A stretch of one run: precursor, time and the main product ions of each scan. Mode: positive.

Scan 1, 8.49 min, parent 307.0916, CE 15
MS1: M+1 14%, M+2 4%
large (> 25 %)	115.0911, 124.8806, 124.9904, 131.8790, 134.0624, 146.9136, 158.0950, 168.0560, 179.0819, 184.8912, 201.0912, 209.8719, 235.1069, 269.9117

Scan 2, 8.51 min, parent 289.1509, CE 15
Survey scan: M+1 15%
large (> 25 %)	111.0002, 135.0111, 154.0853, 159.1175, 163.0020, 182.1786, 214.1970, 237.7870, 242.8056, 245.2405, 253.0992, 264.2189, 280.0294, 284.2419

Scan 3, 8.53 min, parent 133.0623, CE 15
large (> 25 %)	107.0714, 128.9578

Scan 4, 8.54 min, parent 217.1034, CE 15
large (> 25 %)	109.0080, 119.0841, 123.0256, 133.0711, 135.9220, 147.0758, 159.0167, 168.0279, 200.1204, 205.0860

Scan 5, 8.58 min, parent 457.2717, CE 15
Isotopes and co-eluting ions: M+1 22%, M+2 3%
large (> 25 %)	457.2708
small (≤ 25 %)	197.8447, 212.1483, 241.8945, 269.9703, 289.0084, 320.1204, 361.1896, 374.2693, 398.8673, 401.2811, 407.6700, 417.2834, 451.2166

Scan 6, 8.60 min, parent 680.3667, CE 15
large (> 25 %)	680.3652
small (≤ 25 %)	159.0016, 287.7861, 342.8374, 343.2154, 421.2045, 437.7459, 479.2310, 526.4900, 585.3088, 595.2479, 608.0947, 629.6241, 661.0400

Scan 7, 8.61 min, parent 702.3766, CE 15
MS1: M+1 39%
large (> 25 %)	131.0085, 229.9477, 287.1413, 433.0609, 452.3771, 484.2024, 486.7881, 549.4199, 583.1656, 587.3161, 636.3380, 670.1924, 687.8068, 702.3762

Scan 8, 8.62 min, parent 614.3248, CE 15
large (> 25 %)	614.3275
small (≤ 25 %)	133.0276, 163.1055, 239.1487, 375.1927, 431.4567, 449.8716, 475.1504, 488.9899, 531.1537, 538.1832, 540.1855, 596.5776, 611.3065

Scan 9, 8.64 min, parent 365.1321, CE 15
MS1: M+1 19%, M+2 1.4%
large (> 25 %)	365.1325
small (≤ 25 %)	105.0330, 120.9554, 127.9317, 134.1250, 193.1364, 246.9557, 275.3075, 318.3885, 325.9968, 329.3040, 338.7314, 344.2322, 347.8588

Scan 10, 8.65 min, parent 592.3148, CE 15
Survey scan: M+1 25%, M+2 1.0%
large (> 25 %)	592.3184
small (≤ 25 %)	112.9585, 145.0912, 242.8418, 262.0719, 323.1434, 349.8870, 362.3078, 385.1714, 408.1408, 479.1042, 485.7766, 554.3840, 575.3380

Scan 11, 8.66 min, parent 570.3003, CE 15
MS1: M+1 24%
large (> 25 %)	570.2926, 570.3044
small (≤ 25 %)	102.9511, 121.0614, 173.1342, 296.8659, 357.1594, 357.2751, 371.3548, 386.3824, 463.2361, 480.7809, 504.2576, 568.7689

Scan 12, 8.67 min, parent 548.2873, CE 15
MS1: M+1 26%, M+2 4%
large (> 25 %)	548.2887
small (≤ 25 %)	109.0986, 143.0506, 173.0452, 287.1413, 325.7322, 370.1033, 384.2971, 391.8968, 409.1959, 444.2661, 454.0051, 473.8536, 489.3430

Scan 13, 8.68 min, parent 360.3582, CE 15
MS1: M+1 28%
large (> 25 %)	185.0981, 219.8810, 242.2685, 269.3060, 278.0776, 285.8200, 296.2854, 301.1778, 305.1546, 307.1316, 313.1908, 344.9190, 353.3493, 360.3606

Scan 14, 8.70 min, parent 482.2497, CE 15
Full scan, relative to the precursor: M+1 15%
large (> 25 %)	135.9347, 306.2299, 374.7681, 378.1266, 482.2488
small (≤ 25 %)	175.8248, 213.2608, 347.8807, 376.7511, 420.1725, 426.0716, 430.7783, 435.1385, 435.2323

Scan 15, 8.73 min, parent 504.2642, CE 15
large (> 25 %)	132.9827, 168.8943, 219.1072, 223.9066, 232.1273, 256.8644, 271.7884, 286.8063, 301.1174, 331.2062, 346.3120, 386.9449, 399.0822, 414.7896

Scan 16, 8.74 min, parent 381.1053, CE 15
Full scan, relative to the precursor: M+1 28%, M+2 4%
large (> 25 %)	136.0603, 185.0185, 198.8720, 225.1277, 282.8283, 339.2653

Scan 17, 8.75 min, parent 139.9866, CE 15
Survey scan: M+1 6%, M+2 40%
large (> 25 %)	134.3904

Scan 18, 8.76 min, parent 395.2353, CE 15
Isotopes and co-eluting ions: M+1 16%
large (> 25 %)	107.0853, 142.9353, 204.0992, 211.0899, 219.0444, 224.1096, 302.1941, 322.9577, 335.1234, 352.2940, 355.8422, 357.1386, 358.1473, 395.2336

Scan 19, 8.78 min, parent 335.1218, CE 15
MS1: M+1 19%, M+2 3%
large (> 25 %)	114.1067, 115.9282, 137.1143, 174.9552, 204.9975, 242.7449, 250.0452, 253.1824, 267.2658, 302.1403, 303.7543, 308.9216, 332.1599, 335.1180

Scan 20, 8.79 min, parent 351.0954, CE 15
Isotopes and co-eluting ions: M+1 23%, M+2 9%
large (> 25 %)	103.0731, 144.0818, 145.0993, 166.9503, 195.2464, 212.1566, 216.8395, 229.1013, 250.0497, 281.1548, 312.8145, 313.0507, 323.3175, 343.3055

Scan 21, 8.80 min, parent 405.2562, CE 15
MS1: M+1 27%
large (> 25 %)	161.0836, 276.2692, 405.2568
small (≤ 25 %)	135.8300, 159.9786, 231.7877, 246.0501, 276.8118, 283.1022, 295.1504, 314.7909, 318.3844, 363.3360, 376.9104

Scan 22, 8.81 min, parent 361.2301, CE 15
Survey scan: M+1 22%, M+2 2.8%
large (> 25 %)	123.9761, 242.1832, 244.1021, 273.9961, 361.2353

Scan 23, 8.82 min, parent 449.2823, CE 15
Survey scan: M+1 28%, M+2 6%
large (> 25 %)	120.9890, 124.1496, 144.9282, 172.1499, 223.1259, 244.8935, 281.2033, 291.1058, 318.8185, 333.9217, 343.4167, 409.1014, 410.0849, 435.1865

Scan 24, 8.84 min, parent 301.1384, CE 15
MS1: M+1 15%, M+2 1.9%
large (> 25 %)	133.9793, 156.8716, 159.9484, 163.0367, 165.9426, 172.1360, 173.9464, 229.0906, 238.1815, 240.0789, 242.1111, 245.0985, 297.1237, 301.1352

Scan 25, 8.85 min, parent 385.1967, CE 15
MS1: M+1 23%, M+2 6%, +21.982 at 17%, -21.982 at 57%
large (> 25 %)	263.1915, 313.1784, 314.8439, 385.1962
small (≤ 25 %)	161.1696, 218.8258, 221.8597, 246.1551, 299.9656, 314.1789, 332.0162, 367.7610, 376.0216, 381.8543

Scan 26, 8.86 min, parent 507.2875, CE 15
large (> 25 %)	154.9681, 157.0698, 200.8587, 212.0657, 341.9900, 351.1443, 353.3572, 367.3045, 387.9837, 400.3254, 418.3380, 492.3301, 502.5235, 504.1037

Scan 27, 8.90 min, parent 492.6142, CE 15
large (> 25 %)	135.0273, 147.0407, 184.8906, 267.1966, 281.0763, 286.7438, 314.2254, 322.8592, 385.1742, 421.2112, 442.2138, 472.9559, 482.0121

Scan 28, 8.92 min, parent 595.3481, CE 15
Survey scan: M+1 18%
large (> 25 %)	595.3464
small (≤ 25 %)	156.8517, 210.9976, 241.9216, 283.2622, 325.8627, 373.1978, 381.3293, 411.5052, 435.0414, 437.4137, 467.0686, 536.1757, 556.0263

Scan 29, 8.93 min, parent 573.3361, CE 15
large (> 25 %)	573.3347, 573.3426
small (≤ 25 %)	211.8597, 275.9315, 398.7138, 403.8368, 420.2205, 440.8280, 454.2792, 505.6063, 510.2634, 531.2344, 531.2751, 546.3414

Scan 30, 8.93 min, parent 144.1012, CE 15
large (> 25 %)	105.0435, 130.0780, 144.0985
small (≤ 25 %)	102.0463, 104.8525

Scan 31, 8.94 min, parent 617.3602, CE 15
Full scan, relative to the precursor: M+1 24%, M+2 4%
large (> 25 %)	111.9869, 184.8847, 309.7820, 322.0902, 323.1146, 339.8535, 375.1660, 413.2626, 546.2799, 585.1942, 596.0240, 599.3955, 600.2484, 617.3609

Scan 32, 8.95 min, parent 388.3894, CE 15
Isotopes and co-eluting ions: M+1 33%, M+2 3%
large (> 25 %)	149.0223, 184.0832, 185.8882, 233.1135, 264.1919, 284.2599, 296.3304, 297.3354, 330.1887, 344.1055, 346.1882, 349.1342, 378.2796, 388.3898

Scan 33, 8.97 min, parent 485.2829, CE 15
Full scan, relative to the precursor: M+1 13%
large (> 25 %)	485.2848
small (≤ 25 %)	174.8495, 245.1207, 247.2720, 271.7826, 272.1075, 314.1506, 372.9655, 406.7906, 413.4183, 419.2292, 440.1131, 448.3339, 481.0245

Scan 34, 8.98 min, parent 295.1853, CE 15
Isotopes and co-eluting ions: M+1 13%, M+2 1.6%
large (> 25 %)	115.9653, 115.9885, 146.0539, 147.8671, 157.9887, 161.9262, 167.0843, 172.1123, 180.8654, 184.8876, 186.1080, 186.2204, 217.1221, 226.8512

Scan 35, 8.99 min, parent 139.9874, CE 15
large (> 25 %)	100.9549, 115.0548, 119.0385

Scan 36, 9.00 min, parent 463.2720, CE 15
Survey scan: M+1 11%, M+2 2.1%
large (> 25 %)	463.2715
small (≤ 25 %)	107.8989, 155.0825, 174.9969, 250.1626, 285.0674, 291.1573, 310.3022, 323.0676, 323.6696, 358.3691, 391.4417, 414.2425, 417.8783

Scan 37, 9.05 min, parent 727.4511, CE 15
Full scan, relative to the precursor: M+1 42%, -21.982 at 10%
large (> 25 %)	727.4508
small (≤ 25 %)	199.0909, 199.9023, 261.0423, 287.1407, 337.1062, 375.1950, 387.8109, 499.1144, 540.8412, 558.6186, 577.0726, 598.3981, 641.3480

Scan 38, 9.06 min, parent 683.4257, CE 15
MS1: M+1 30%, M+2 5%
large (> 25 %)	683.4263
small (≤ 25 %)	105.0702, 111.0412, 158.9656, 200.8594, 243.1219, 318.7807, 332.8589, 429.1025, 432.4788, 516.6668, 544.7878, 597.3004, 597.3180

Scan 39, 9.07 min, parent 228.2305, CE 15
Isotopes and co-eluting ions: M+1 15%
large (> 25 %)	228.2309
small (≤ 25 %)	101.0836, 103.0527, 104.8611, 117.0413, 134.0934, 134.1389, 144.1357, 156.0410, 173.0824, 191.0896, 201.0384, 203.1319

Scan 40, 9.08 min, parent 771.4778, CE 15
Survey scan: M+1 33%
large (> 25 %)	771.4789
small (≤ 25 %)	199.0910, 257.1713, 390.8383, 432.8152, 459.9688, 501.2842, 544.7448, 564.6294, 575.2747, 577.7531, 685.3668, 758.7957, 769.8921

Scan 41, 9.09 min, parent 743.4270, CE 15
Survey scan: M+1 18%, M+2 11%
large (> 25 %)	230.0290, 268.8437, 350.8386, 423.1755, 425.1753, 454.2717, 498.6643, 601.0269, 620.4390, 710.8721, 710.8897, 710.9012, 711.3911, 743.4274

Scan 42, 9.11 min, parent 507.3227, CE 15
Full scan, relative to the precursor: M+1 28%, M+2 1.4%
large (> 25 %)	507.3230
small (≤ 25 %)	172.0691, 184.8864, 243.1190, 248.2202, 392.0907, 421.2095, 421.2168, 423.9235, 435.2347, 435.5359, 461.3546, 461.7419, 479.0158

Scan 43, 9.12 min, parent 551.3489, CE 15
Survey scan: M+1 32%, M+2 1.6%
large (> 25 %)	551.3486
small (≤ 25 %)	111.0430, 184.8896, 199.0933, 233.0998, 259.1674, 362.8237, 382.3028, 417.0925, 418.3271, 428.8460, 465.2343, 466.2515, 533.6316

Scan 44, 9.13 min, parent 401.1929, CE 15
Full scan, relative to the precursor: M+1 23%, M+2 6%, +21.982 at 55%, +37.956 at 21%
large (> 25 %)	152.9019, 179.0036, 186.9079, 230.8405, 244.9735, 247.2880, 249.2259, 271.7190, 294.9636, 300.8528, 344.2834, 345.2251, 385.1769, 401.1872

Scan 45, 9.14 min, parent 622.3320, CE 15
large (> 25 %)	622.3330
small (≤ 25 %)	165.9642, 166.0299, 193.0531, 217.0895, 243.1162, 289.1549, 354.8647, 360.2119, 435.2165, 467.3020, 564.2995, 582.6960, 602.7089

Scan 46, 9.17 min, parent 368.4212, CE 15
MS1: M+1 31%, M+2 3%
large (> 25 %)	368.4209
small (≤ 25 %)	120.0890, 124.1135, 140.1305, 189.0587, 192.1280, 221.1065, 224.1801, 273.8835, 284.0020, 294.9043, 300.9732, 350.0262, 352.8114

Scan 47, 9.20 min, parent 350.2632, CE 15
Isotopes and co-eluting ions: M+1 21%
large (> 25 %)	115.0559, 115.0896, 141.0662, 172.0524, 173.1140, 188.8912, 236.0562, 305.2882, 310.2110, 321.1140

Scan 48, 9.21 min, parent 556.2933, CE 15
large (> 25 %)	109.0734, 158.9631, 184.8913, 185.0419, 186.8800, 199.1309, 222.0210, 291.0542, 292.1184, 347.7798, 376.7305, 467.9282, 468.2284, 541.0872

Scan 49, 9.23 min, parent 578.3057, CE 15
large (> 25 %)	167.0042, 200.0387, 207.0699, 240.9181, 283.0466, 308.7885, 336.2649, 338.2376, 375.8818, 432.8356, 434.1685, 458.1231, 529.7986, 545.3030

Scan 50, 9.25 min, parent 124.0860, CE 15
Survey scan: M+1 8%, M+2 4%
large (> 25 %)	101.0652, 102.0461, 105.9319, 113.9452, 114.9285, 118.0787, 121.0767, 121.8463, 124.0841

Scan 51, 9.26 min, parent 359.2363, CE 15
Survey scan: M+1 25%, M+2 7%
large (> 25 %)	359.2388
small (≤ 25 %)	119.0829, 121.0828, 179.1030, 185.8911, 213.2350, 215.0679, 226.7985, 233.1306, 255.1513, 273.0670, 302.2220, 314.0395, 340.3524

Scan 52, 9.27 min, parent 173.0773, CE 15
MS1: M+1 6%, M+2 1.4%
large (> 25 %)	106.0644, 117.0537, 118.0640, 130.0670, 144.0770, 158.0976, 171.1041

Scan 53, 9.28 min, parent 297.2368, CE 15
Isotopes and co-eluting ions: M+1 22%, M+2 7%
large (> 25 %)	144.0560, 145.0992, 189.0820, 241.0208, 297.2371
small (≤ 25 %)	175.0895, 197.9268, 198.1815, 201.0713, 202.9201, 214.1618, 249.1542, 266.0689, 282.9314

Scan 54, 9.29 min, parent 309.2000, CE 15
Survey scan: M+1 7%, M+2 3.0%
large (> 25 %)	178.0778, 184.8823, 207.1014, 222.9072, 224.1160, 226.1326, 229.0012, 231.1939, 236.0529

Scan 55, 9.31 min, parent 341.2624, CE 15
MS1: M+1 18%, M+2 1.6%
large (> 25 %)	341.2605
small (≤ 25 %)	123.0513, 144.8550, 191.9019, 217.9180, 223.0166, 223.8643, 228.0259, 232.0308, 249.1991, 264.2410, 300.0866, 302.1074, 321.2630

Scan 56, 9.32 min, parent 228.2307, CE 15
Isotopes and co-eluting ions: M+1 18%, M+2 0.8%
large (> 25 %)	139.1201, 142.0666, 142.0963, 143.0851, 158.0688, 169.0875, 170.0581, 172.0826, 185.0778, 188.0439, 198.1068, 203.1138, 222.9447, 228.2307

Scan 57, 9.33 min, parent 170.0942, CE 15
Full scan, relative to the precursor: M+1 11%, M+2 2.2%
large (> 25 %)	128.0635, 131.0840, 139.0506, 141.0396, 144.0811, 152.0585, 155.0756, 170.0936

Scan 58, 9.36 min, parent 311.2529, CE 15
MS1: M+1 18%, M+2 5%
large (> 25 %)	108.0411, 140.0421, 145.0729, 146.0957, 156.0719, 172.1090, 184.8916, 185.0957, 186.0861, 201.1369, 216.1364, 239.0830, 269.1400, 311.2529

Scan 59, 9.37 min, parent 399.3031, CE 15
large (> 25 %)	399.3036
small (≤ 25 %)	109.0990, 135.0542, 175.0320, 185.8904, 218.0394, 244.0540, 256.1525, 283.2588, 315.1538, 320.1162, 327.6716, 356.1273, 383.2874

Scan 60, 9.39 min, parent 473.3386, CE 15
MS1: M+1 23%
large (> 25 %)	473.3391
small (≤ 25 %)	184.8877, 200.8594, 213.2364, 224.0251, 249.1128, 249.8722, 269.8633, 297.7941, 321.2195, 393.2135, 431.3094, 445.9765, 460.2877

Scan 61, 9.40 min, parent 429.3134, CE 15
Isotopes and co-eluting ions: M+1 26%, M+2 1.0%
large (> 25 %)	429.3136
small (≤ 25 %)	429.7318

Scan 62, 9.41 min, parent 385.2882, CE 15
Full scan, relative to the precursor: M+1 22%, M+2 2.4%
large (> 25 %)	385.2891
small (≤ 25 %)	184.8834, 184.8898, 200.8574, 202.8895, 326.8376, 383.2810

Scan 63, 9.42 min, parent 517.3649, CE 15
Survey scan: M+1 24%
large (> 25 %)	370.2659, 517.3588, 517.3691
small (≤ 25 %)	170.0601, 184.8894, 233.7873, 251.0890, 254.9068, 314.0684, 314.9984, 323.1499, 366.7774, 397.0927, 425.7856

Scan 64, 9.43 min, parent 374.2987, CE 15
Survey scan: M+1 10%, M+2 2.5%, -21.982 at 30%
large (> 25 %)	122.9742, 149.0245, 190.9610, 199.0968, 203.0942, 208.8082, 259.1527, 260.0751, 287.1487, 292.0656, 292.1967, 304.1513, 335.1207, 359.1654

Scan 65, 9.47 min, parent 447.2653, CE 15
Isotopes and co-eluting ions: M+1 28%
large (> 25 %)	447.2664
small (≤ 25 %)	148.9732, 196.8767, 199.1464, 220.1163, 251.0286, 276.9292, 287.7602, 343.1060, 367.9173, 383.1717, 392.8221, 396.8915, 397.2615

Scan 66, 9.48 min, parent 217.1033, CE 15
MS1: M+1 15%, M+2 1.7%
large (> 25 %)	118.9184, 133.0735, 136.1062, 142.0617, 143.0739, 144.0770, 145.0716, 152.0441, 176.1174, 188.1155

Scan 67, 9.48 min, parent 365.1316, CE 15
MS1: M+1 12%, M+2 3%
large (> 25 %)	102.9349, 154.0363, 163.0312, 184.8913, 185.0392, 186.9050, 206.1062, 208.0953, 323.2164, 327.0788, 350.2172

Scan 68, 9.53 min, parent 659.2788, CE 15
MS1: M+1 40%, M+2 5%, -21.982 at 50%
large (> 25 %)	659.2772
small (≤ 25 %)	258.0169, 265.3096, 354.8048, 362.3101, 380.1923, 452.2943, 503.0558, 516.8460, 519.9407, 543.3390, 550.7487, 631.8644, 649.9166

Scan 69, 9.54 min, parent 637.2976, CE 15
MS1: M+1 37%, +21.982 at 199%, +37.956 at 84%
large (> 25 %)	146.9903, 184.8361, 216.8342, 224.8825, 304.1219, 337.0211, 362.7536, 423.3571, 456.0031, 515.2869, 581.2352, 582.2332, 635.4120, 637.3036

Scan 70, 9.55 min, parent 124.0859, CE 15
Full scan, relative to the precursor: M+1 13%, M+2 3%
large (> 25 %)	124.0872

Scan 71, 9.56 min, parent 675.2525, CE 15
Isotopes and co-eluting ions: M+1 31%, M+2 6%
large (> 25 %)	185.8901, 232.9855, 239.0847, 254.8969, 274.7948, 289.3352, 300.8244, 374.2391, 550.3791, 555.4012, 565.2675, 648.2521, 653.0312, 668.2075

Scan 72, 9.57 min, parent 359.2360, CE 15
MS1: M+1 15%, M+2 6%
large (> 25 %)	359.2381
small (≤ 25 %)	109.0265, 119.0853, 140.1143, 148.0374, 319.2553, 341.6567

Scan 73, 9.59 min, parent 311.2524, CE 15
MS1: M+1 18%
large (> 25 %)	311.2534
small (≤ 25 %)	113.0524, 125.8938, 160.9259, 177.1617, 183.9800, 199.1834, 216.7860, 237.0253, 238.2008, 238.8973, 261.1571, 269.2450, 307.1383

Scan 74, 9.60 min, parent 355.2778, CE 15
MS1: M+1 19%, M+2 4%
large (> 25 %)	355.2776
small (≤ 25 %)	133.1017, 146.1062, 167.1404, 215.0636, 219.0168, 226.8960, 238.7764, 239.0714, 240.7960, 258.9283, 266.9944, 272.2225, 348.3119

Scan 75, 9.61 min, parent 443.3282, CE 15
large (> 25 %)	443.3295
small (≤ 25 %)	142.9380, 161.0156, 207.0787, 224.0235, 246.0093, 250.9367, 305.0251, 318.2056, 357.3369, 359.1976, 376.1677, 390.8322, 432.8971

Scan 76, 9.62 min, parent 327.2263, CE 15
large (> 25 %)	105.0670, 144.9942, 163.0319, 186.2212, 188.0102, 200.8607, 212.8492, 229.0973, 251.1140, 259.3103, 282.0320, 285.0903, 287.2338, 327.2220

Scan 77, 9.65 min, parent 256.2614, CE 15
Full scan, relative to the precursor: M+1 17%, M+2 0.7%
large (> 25 %)	99.9994, 107.9783, 122.0271, 143.0390, 165.0922, 165.1308, 188.1201, 198.1153, 214.1305, 227.7502, 244.2560, 248.0203, 250.2504, 256.2601

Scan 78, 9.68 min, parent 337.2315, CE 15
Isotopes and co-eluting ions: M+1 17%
large (> 25 %)	144.9624, 148.0862, 149.0699, 155.1376, 169.9404, 177.1605, 186.9138, 194.0178, 194.9633, 200.8617, 228.1190, 245.0832, 294.1531, 337.2356

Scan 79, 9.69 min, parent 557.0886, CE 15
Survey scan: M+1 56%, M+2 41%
large (> 25 %)	104.1075, 354.1877, 538.3105, 557.0908
small (≤ 25 %)	184.8856, 218.0751, 218.8274, 299.9429, 338.7987, 343.0722, 367.0454, 427.2386, 514.8703, 555.3900

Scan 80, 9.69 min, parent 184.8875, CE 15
large (> 25 %)	105.0465, 128.0608, 141.1875, 147.0912, 156.0761, 160.0838, 169.0883

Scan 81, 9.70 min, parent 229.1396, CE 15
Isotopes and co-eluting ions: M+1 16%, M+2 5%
large (> 25 %)	117.0561, 118.0632, 124.0864, 148.0862, 160.0889, 160.0979, 172.0855, 174.1266, 178.1211, 189.1159, 212.2406, 215.1159, 215.1360, 229.1369

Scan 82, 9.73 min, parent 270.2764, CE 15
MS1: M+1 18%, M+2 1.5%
large (> 25 %)	120.9944, 127.8922, 142.8374, 157.1420, 158.1533, 158.1591, 168.0731, 173.0508, 173.0891, 175.0137, 199.0046, 238.1513, 266.7195, 270.2777

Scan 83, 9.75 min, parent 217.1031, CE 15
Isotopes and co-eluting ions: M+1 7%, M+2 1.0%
large (> 25 %)	108.0811, 118.0646, 120.0914, 128.0608, 134.0939, 143.0658, 164.0514, 174.0989, 174.1133, 177.0821, 178.0750, 201.1156, 202.0933, 217.1018

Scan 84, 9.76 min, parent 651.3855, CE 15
large (> 25 %)	175.9513, 283.2643, 297.2785, 302.8798, 312.1340, 315.1748, 363.7439, 379.1127, 379.7261, 387.2286, 424.7373, 474.0279, 568.7318, 651.3840

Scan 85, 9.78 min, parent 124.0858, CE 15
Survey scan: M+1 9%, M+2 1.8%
large (> 25 %)	102.1024, 108.0661, 109.0733, 114.9388, 124.0896

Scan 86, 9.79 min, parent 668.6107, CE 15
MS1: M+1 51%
large (> 25 %)	283.2609, 311.2914, 668.6091
small (≤ 25 %)	284.2629, 312.2927, 313.2997

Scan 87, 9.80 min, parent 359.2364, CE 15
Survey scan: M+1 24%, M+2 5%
large (> 25 %)	359.2360
small (≤ 25 %)	175.0356, 180.8795, 202.1245, 205.0604, 212.8113, 218.1895, 224.0306, 246.9814, 286.1817, 299.9877, 300.1314, 320.2514, 345.2575

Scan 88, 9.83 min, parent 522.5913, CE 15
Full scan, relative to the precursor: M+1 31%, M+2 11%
large (> 25 %)	252.8761, 522.5895
small (≤ 25 %)	171.1381, 184.8894, 192.9670, 202.8585, 254.8751, 270.3080, 270.3187, 288.0531, 298.3470, 445.2869, 488.2944, 488.3668

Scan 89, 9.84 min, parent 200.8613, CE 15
large (> 25 %)	108.0542, 117.0580, 128.0516, 131.0720, 132.0554, 146.0961, 155.0784, 158.0826, 159.0926, 162.1005, 178.9917, 184.0720, 186.1010

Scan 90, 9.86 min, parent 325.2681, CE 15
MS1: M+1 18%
large (> 25 %)	108.0331, 155.1437, 183.0912, 186.2204, 194.0778, 200.8600, 212.1643, 234.0759, 260.2206, 265.0517, 280.9197, 303.1811, 303.1917, 325.2714

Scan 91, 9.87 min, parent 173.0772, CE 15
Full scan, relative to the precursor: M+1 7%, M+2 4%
large (> 25 %)	118.0222, 132.0780, 134.0706, 137.0968, 157.0833, 159.0922, 173.0784
small (≤ 25 %)	119.0730, 130.0617, 146.0830

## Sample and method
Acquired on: Waters SYNAPT G2-S
